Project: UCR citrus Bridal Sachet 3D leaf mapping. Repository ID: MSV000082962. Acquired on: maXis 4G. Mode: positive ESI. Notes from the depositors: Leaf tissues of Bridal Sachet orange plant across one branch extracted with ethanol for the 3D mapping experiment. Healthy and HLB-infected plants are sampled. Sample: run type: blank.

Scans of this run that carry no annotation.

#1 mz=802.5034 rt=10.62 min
# M/Z	Rel. Int.
185.077	4
214.119	5
216.096	6
271.151	4
375.196	5
595.330	5
781.520	7
798.552	14
799.546	7
802.501	100

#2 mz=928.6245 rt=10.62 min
# M/Z	Rel. Int.
89.054	13
133.085	16
178.110	9
221.138	8
223.071	7
233.188	10
699.286	8
786.104	7
911.588	8
928.629	100

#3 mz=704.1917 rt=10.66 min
# M/Z	Rel. Int.
223.064	79
225.043	58
299.062	100
300.061	30
355.072	71
356.072	29
371.102	60
372.107	29
429.091	32
691.462	34

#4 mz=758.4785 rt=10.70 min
# M/Z	Rel. Int.
133.083	6
199.092	3
220.106	3
235.200	3
278.250	3
429.294	3
685.383	4
754.491	6
756.550	3
758.475	100

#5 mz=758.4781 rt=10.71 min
# M/Z	Rel. Int.
89.059	3
172.064	4
429.277	8
507.259	4
523.271	5
685.373	6
754.528	7
755.511	6
756.425	4
758.476	100

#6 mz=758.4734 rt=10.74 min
# M/Z	Rel. Int.
233.190	4
234.195	3
243.123	4
287.147	4
419.224	3
429.295	4
523.279	6
754.508	5
755.524	5
758.473	100

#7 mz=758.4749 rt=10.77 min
# M/Z	Rel. Int.
216.098	6
244.119	3
262.101	5
271.154	3
507.284	4
523.262	3
645.350	3
737.485	3
754.525	8
758.476	100

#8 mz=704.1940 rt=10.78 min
# M/Z	Rel. Int.
89.057	50
223.064	59
225.046	61
233.190	48
277.216	50
285.011	39
299.062	53
355.072	100
371.107	51
691.460	68

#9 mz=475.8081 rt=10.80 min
# M/Z	Rel. Int.
87.042	43
89.056	74
133.082	76
134.086	44
177.112	58
360.208	42
459.281	74
467.302	55
473.289	100
474.296	44

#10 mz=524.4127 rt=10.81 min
# M/Z	Rel. Int.
232.128	15
331.304	21
367.717	15
459.762	14
504.317	16
507.411	14
521.303	16
522.311	100
522.600	15
522.802	17

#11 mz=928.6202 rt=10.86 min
# M/Z	Rel. Int.
117.088	8
131.080	6
133.079	7
147.077	8
163.109	6
233.196	19
277.223	11
924.035	8
924.693	7
928.615	100

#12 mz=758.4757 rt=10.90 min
# M/Z	Rel. Int.
171.061	4
199.094	3
215.093	4
276.121	2
347.169	2
429.287	3
523.267	4
754.518	4
755.521	5
758.477	100
